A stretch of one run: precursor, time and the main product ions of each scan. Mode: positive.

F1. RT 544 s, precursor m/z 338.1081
**large, > 33 %** 90.9785, 102.0890, 121.1059, 132.9847, 139.9978, 219.0600, 242.0285, 250.1864, 280.2563, 298.2780, 309.8972, 322.3199, 338.1037
**medium, 8–33 %** 335.1796

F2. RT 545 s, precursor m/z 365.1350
**large, > 33 %** 296.8671, 365.1400
**medium, 8–33 %** 90.9788, 109.0965, 123.1136, 158.9697, 189.0099, 190.8976, 226.9603, 228.8919, 232.9154, 254.0529, 322.8590, 347.2675

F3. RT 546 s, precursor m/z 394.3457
**large, > 33 %** 90.9728, 158.9626, 267.1059, 379.3143, 394.3420
**medium, 8–33 %** 155.1411, 170.0469, 171.0464, 226.9621, 228.8828, 230.0422, 313.1602, 357.2439, 372.1971

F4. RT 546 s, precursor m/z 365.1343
**large, > 33 %** 107.0855, 107.9678, 150.1310, 158.9599, 184.8876, 185.8880, 203.0518, 228.9247, 238.1196, 266.0638, 296.1050, 298.8616, 323.2660, 363.2729

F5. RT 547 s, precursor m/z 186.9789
**large, > 33 %** 99.9670, 118.9641, 119.9769, 127.9756, 128.9625, 129.9690, 142.0017, 144.9825, 145.9552, 146.9511, 147.9565, 163.9596, 169.0941, 181.9718

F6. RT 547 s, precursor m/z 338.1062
**large, > 33 %** 168.0359, 170.0597, 176.9855, 178.1325, 191.9012, 195.1756, 204.0018, 237.2186, 240.7989, 270.2369, 287.6959, 338.1088
**medium, 8–33 %** 200.9498, 270.9760

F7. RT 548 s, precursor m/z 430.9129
**large, > 33 %** 90.9802, 203.0460, 213.0086, 226.9494, 250.9096, 275.1674, 281.9088, 298.2912, 308.9420, 364.1445, 429.1123, 429.2973
**medium, 8–33 %** 240.8975, 429.2373

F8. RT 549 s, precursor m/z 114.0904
**large, > 33 %** 114.0909
**medium, 8–33 %** 91.9480, 104.5479, 111.0234

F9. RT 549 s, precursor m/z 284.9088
**large, > 33 %** 80.9490, 90.9765, 98.9698, 148.9763, 174.0570, 192.8691, 202.8593, 215.8813, 216.9210, 217.0930, 251.9186, 261.8917, 279.8989, 283.1387

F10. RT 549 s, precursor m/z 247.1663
**large, > 33 %** 89.9650, 117.9826, 124.0849, 165.1112, 225.8911, 247.1686
**medium, 8–33 %** 80.9454, 125.0833, 143.9700, 160.9890, 177.9495, 181.9602, 189.0508, 223.0083

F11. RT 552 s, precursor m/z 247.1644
**large, > 33 %** 107.9677, 117.9814, 124.0888, 135.9696, 159.9739, 163.1017, 181.9760, 191.9616, 206.1652, 247.1648
**medium, 8–33 %** 80.9417, 136.0647, 165.1110, 204.9767

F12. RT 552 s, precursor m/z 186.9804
**large, > 33 %** 116.0450, 116.9462, 119.9739, 142.0063, 143.9841, 145.9566, 147.9540, 163.9666, 164.9782, 165.9539, 181.9753
**medium, 8–33 %** 100.9574, 129.9689, 148.0967

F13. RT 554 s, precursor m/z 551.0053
**large, > 33 %** 90.9745, 95.0114, 177.0118, 190.8973, 203.0460, 280.8987, 310.8352, 342.9315, 413.2576, 443.5330, 528.0085, 538.9889, 544.3767, 548.6013

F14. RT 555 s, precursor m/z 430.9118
**large, > 33 %** 158.9647, 160.0874, 226.9491, 292.8440, 294.9314, 312.8295, 362.8981, 362.9322, 429.3390
**medium, 8–33 %** 90.9787, 228.9550, 237.0076, 247.9118, 373.1909

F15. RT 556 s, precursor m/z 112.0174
**large, > 33 %** 97.0099, 97.9500, 103.0250
**medium, 8–33 %** 97.0902

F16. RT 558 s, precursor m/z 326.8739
**large, > 33 %** 85.0984, 90.9754, 127.1383, 211.0465, 216.9731, 219.9789, 235.9042, 238.8936, 240.9874, 243.8752, 269.0132, 279.9169, 295.6779, 325.2585

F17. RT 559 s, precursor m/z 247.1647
**large, > 33 %** 80.9490, 124.0861, 125.9708, 191.0293
**medium, 8–33 %** 117.9589, 124.1081, 125.0889, 135.9675, 181.9709, 188.9879, 219.1775, 222.9904, 228.2365, 247.1635

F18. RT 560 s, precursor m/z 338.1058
**large, > 33 %** 91.9842, 97.1000, 134.9967, 179.1076, 200.9554, 231.0078, 247.1017, 269.2543, 294.9227, 295.9956, 312.2074, 319.3003, 336.1881, 338.1083

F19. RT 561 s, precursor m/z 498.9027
**large, > 33 %** 107.9739, 158.9663, 184.8882, 226.9498, 294.9360, 332.7993, 362.9229, 364.9579, 368.7680, 381.0888, 429.8290, 495.5745, 496.3138, 497.2087

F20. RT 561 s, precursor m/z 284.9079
**large, > 33 %** 80.9471, 82.9445, 125.0954, 132.9867, 202.8647, 210.8893, 214.1387, 217.8813, 228.0381, 230.8686, 256.8951, 263.8954, 279.9168, 281.8975

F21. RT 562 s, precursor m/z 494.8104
**large, > 33 %** 158.9651, 172.8554, 175.0367, 184.8865, 186.8761, 189.9868, 290.7862, 295.1004, 315.1862, 331.1374, 349.2262, 419.5067, 461.8082, 479.3499

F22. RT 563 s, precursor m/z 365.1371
**large, > 33 %** 158.9638, 226.9499, 365.1362
**medium, 8–33 %** 90.9738, 116.0710, 130.9637, 171.1036, 228.9615, 251.1369, 252.8820, 258.8312, 295.2166, 301.1689, 325.0595

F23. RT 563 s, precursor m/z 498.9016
**large, > 33 %** 158.9634, 181.9469, 226.9477, 239.0380, 270.8782, 323.8743, 353.8031, 357.1463, 373.9096, 478.3539
**medium, 8–33 %** 191.8905, 192.9052, 437.8876, 484.3596

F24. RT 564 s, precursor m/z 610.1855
**large, > 33 %** 226.9511, 239.0929, 299.0580, 355.0669, 608.4447
**medium, 8–33 %** 214.0461, 268.9754, 270.9894, 284.9991, 338.1121, 384.9529, 418.9913, 538.8355, 607.5802

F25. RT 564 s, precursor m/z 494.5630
**large, > 33 %** 494.5598
**medium, 8–33 %** 102.0910, 223.8791, 234.8855, 244.1143, 244.7826, 300.8792, 301.1793, 336.7958, 429.0185, 475.4193, 480.2384, 489.8108, 492.3283

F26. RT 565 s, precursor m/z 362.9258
**large, > 33 %** 159.9667, 226.9480
**medium, 8–33 %** 90.9750, 107.9653, 158.9639, 163.0741, 165.0934, 213.1019, 230.8902, 294.9536, 347.3156, 351.6898, 361.1554, 361.2188

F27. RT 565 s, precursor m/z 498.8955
**large, > 33 %** 158.9635, 165.9246, 171.0177, 182.9457, 306.8845, 316.7764, 357.1762, 362.9213, 383.0129, 457.1041, 457.3804, 496.5536, 497.3072, 497.3801

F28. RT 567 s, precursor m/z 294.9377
**large, > 33 %** 90.9789, 158.9654, 182.8979, 211.9138, 226.9546, 226.9922, 240.2259, 247.9778, 250.8504, 264.1222
**medium, 8–33 %** 112.0796, 170.0962, 276.8721, 293.1573

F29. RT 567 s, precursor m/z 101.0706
**large, > 33 %** 101.0693

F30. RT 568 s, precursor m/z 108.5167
**large, > 33 %** 107.9659

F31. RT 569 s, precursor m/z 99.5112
**large, > 33 %** 80.6203, 85.3148, 99.5144

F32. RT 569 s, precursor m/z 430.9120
**large, > 33 %** 81.0760, 90.9758, 140.0636, 158.9636, 159.9742, 207.0256, 226.9473, 226.9783, 227.9574, 248.0214, 252.8850, 262.9312, 315.9772, 429.3316

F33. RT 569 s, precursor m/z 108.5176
**large, > 33 %** 108.0546

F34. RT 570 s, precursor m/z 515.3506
**large, > 33 %** 107.9678, 142.9367, 158.9274, 168.0463, 258.8246, 295.0785, 309.1766, 313.0300, 330.8986, 351.2387, 381.2874, 408.2922, 448.0624, 513.2455

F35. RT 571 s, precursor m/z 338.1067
**large, > 33 %** 80.9491, 90.9812, 172.9809, 222.9134, 224.9809, 246.1592, 269.8616, 336.1884, 338.1018
**medium, 8–33 %** 171.1426, 198.1895, 200.9471, 252.8788, 319.2792

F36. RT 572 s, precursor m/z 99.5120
**large, > 33 %** 99.5088
**medium, 8–33 %** 98.0090

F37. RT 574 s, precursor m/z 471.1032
**large, > 33 %** 116.0511, 132.9890, 148.9349, 149.0150, 172.1167, 173.1113, 176.0715, 200.9468, 287.1699, 302.1661, 324.3639, 468.5172, 469.3775, 471.1078

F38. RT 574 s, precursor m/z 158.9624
**large, > 33 %** 90.9769
**medium, 8–33 %** 117.9611, 139.9202, 139.9883, 141.1030, 156.9613, 157.0858, 158.9639
**small, ≤ 8 %** 74.8859

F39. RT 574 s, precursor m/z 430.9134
**large, > 33 %** 158.9659, 226.9515
**medium, 8–33 %** 81.9267, 90.9763, 130.1550, 177.1443, 184.8867, 184.9079, 218.9245, 294.9330, 331.8756, 351.1828, 358.8235, 429.2381

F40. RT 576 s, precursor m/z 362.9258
**large, > 33 %** 88.0484, 90.9763, 119.9972, 133.1223, 158.9680, 226.9504, 227.0191, 361.2266
**medium, 8–33 %** 108.0402, 210.9801, 252.8789, 296.1019, 333.6673, 359.1552

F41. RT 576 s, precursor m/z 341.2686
**large, > 33 %** 160.9059, 184.8949, 190.9059, 192.0668, 196.8596, 206.9943, 216.9145, 218.0843, 240.2354, 243.1742, 267.1352, 273.0156, 298.8551, 339.2444

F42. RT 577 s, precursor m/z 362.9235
**large, > 33 %** 90.9758, 226.9494
**medium, 8–33 %** 111.0446, 152.8374, 158.9662, 184.8945, 190.9804, 193.0436, 225.9036, 250.8602, 293.9922, 308.8942, 361.1439, 361.2017

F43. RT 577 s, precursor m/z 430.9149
**large, > 33 %** 226.9519, 428.2963
**medium, 8–33 %** 90.9758, 158.9639, 189.9132, 227.9590, 231.1807, 313.0166, 363.0390, 364.9353, 415.1663, 429.2463, 429.3168, 429.3635

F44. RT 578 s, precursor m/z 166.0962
**large, > 33 %** 124.0898, 125.0852, 147.9473, 148.0827
**medium, 8–33 %** 80.9474

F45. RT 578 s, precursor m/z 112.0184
**large, > 33 %** 91.0092, 94.9478, 110.0206
**medium, 8–33 %** 103.0313

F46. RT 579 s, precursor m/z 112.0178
**large, > 33 %** 78.9991, 98.0034, 99.9394, 100.0130, 101.0075, 110.0143, 112.0142
**medium, 8–33 %** 99.8997

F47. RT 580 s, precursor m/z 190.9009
**large, > 33 %** 87.9788, 132.9939, 133.1017, 190.9032

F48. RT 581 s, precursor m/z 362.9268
**large, > 33 %** 158.9625, 226.9525
**medium, 8–33 %** 90.9179, 90.9765, 98.9364, 147.0058, 151.0877, 217.0847, 227.9518, 251.0553, 295.1385, 347.1643, 347.3347, 361.2231

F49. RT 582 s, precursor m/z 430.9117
**large, > 33 %** 90.9748, 104.9917, 158.9623, 190.0118, 226.0291, 226.9479, 258.0135, 311.2969, 388.8205
**medium, 8–33 %** 172.1116, 191.9265, 218.0816, 295.0770, 344.9492

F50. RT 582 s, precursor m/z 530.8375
**large, > 33 %** 123.9401, 132.9872, 147.0106, 158.9653, 178.9271, 212.9861, 223.0859, 226.9487, 226.9751, 227.9548, 258.9051, 259.9095, 402.2342, 421.8886

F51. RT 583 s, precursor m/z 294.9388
**large, > 33 %** 90.9780, 158.9637, 159.9672, 226.9487
**medium, 8–33 %** 151.0122, 168.0398, 185.0874, 237.1125, 251.1534, 256.2607, 279.1467
**small, ≤ 8 %** 227.0916

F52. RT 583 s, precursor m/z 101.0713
**large, > 33 %** 101.0712
**medium, 8–33 %** 92.7411

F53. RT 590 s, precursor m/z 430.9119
**large, > 33 %** 90.9744, 158.9638, 226.9529
**medium, 8–33 %** 133.0992, 205.0083, 227.9531, 229.0211, 252.8755, 295.0798, 295.1173, 362.9344, 428.3966, 429.2652, 429.3123

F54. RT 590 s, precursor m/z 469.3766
**large, > 33 %** 172.1135, 469.3819
**medium, 8–33 %** 90.9879, 116.0547, 139.0327, 139.1054, 172.1347, 200.9498, 208.0852, 258.2013, 277.1531, 332.1002, 466.5234, 467.5200

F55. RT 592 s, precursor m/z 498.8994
**large, > 33 %** 158.9592, 226.9488, 362.9200
**medium, 8–33 %** 90.9743, 114.8722, 151.1504, 159.9762, 173.1476, 275.7937, 287.1424, 430.9066, 453.4790, 453.5181, 496.5697

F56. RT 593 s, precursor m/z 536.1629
**large, > 33 %** 149.0443, 299.0593, 300.0583, 415.0307, 503.1015, 518.4015, 520.1228
**medium, 8–33 %** 110.0245, 147.0031, 270.7014, 318.7942, 359.0307, 427.8086, 534.2444

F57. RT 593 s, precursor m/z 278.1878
**large, > 33 %** 90.9765, 99.0430, 118.0712, 149.0298, 178.0769, 208.8861, 212.0121, 233.1357, 234.1244, 278.1883
**medium, 8–33 %** 193.0956

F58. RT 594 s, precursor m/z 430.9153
**large, > 33 %** 90.9763, 226.9516
**medium, 8–33 %** 158.9643, 217.1996, 226.8764, 227.9526, 295.1011, 362.9183, 362.9413, 371.2178, 373.1852, 373.2351, 387.9442, 428.3372

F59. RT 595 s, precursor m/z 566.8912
**large, > 33 %** 226.9527
**medium, 8–33 %** 90.9795, 158.9653, 362.9266, 430.9118, 565.3344
**small, ≤ 8 %** 110.0314, 124.0868, 210.1131, 294.9499, 296.8669, 364.1018, 416.1609, 520.9243

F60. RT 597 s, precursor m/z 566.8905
**large, > 33 %** 158.9627, 226.9518, 362.9244, 430.9174
**medium, 8–33 %** 98.9466, 133.0908, 216.9272, 278.1383, 285.8259, 365.3200, 444.9395, 498.9131, 499.2621, 564.6392

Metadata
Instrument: maXis
Sample: run type: blank; method: C18 reverse phase, ESI positive, maXis Impact HD
Project: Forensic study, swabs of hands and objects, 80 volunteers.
